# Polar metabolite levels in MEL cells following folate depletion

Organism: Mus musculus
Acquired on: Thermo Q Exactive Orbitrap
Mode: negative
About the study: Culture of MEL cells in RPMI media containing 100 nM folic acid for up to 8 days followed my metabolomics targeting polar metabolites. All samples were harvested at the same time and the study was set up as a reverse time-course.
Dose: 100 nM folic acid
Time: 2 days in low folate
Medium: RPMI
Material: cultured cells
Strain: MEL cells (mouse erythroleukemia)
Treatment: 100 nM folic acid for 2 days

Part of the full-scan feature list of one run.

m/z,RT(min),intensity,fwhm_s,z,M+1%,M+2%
389.054,8.27,3.9e4,18,-,-,-
129.068,8.27,3.2e4,30,-,-,-
163.113,8.27,3.2e4,14,-,-,-
235.171,8.27,3.0e4,12,-,-,-
275.053,8.27,2.9e4,12,-,-,-
457.176,8.27,2.8e4,19,-,-,-
401.059,8.31,4.6e5,78,-,-,-
321.047,8.31,2.9e5,69,-,-,-
277.105,8.31,2.4e5,12,-,-,-
188.546,8.31,1.2e5,12,-,-,-
390.983,8.31,1.1e5,60,-,-,-
304.116,8.31,9.2e4,14,-,-,-
256.992,8.31,8.6e4,69,-,-,-
164.981,8.31,8.2e4,14,-,-,-
380.049,8.31,6.3e4,60,-,-,-
373.023,8.31,6.1e4,14,-,-,-
134.047,8.31,5.8e4,16,-,-,-
86.033,8.31,5.6e4,21,-,-,-
250.987,8.31,5.5e4,12,-,-,-
286.105,8.31,5.4e4,16,-,-,-
120.973,8.31,5.1e4,55,-,-,-
274.020,8.31,3.9e4,12,-,-,-
235.122,8.31,3.6e4,32,-,-,-
118.958,8.31,3.6e4,9,-,-,-
323.023,8.31,2.6e4,9,-,-,-
76.970,8.35,4.2e5,78,-,-,-
133.015,8.35,3.6e5,32,-,-,-
172.002,8.35,3.2e5,23,-,-,-
378.099,8.35,3.1e5,12,-,-,-
366.041,8.35,1.1e5,67,-,-,-
204.016,8.35,9.6e4,23,-,-,-
337.042,8.35,8.6e4,30,-,-,-
125.900,8.35,7.7e4,16,-,-,-
127.975,8.35,7.2e4,23,-,-,-
91.022,8.35,6.7e4,69,-,-,-
173.046,8.35,5.1e4,9,-,-,-
197.023,8.35,4.5e4,12,-,-,-
176.029,8.35,4.5e4,12,-,-,-
211.098,8.35,4.1e4,9,-,-,-
168.051,8.35,4.1e4,18,-,-,-
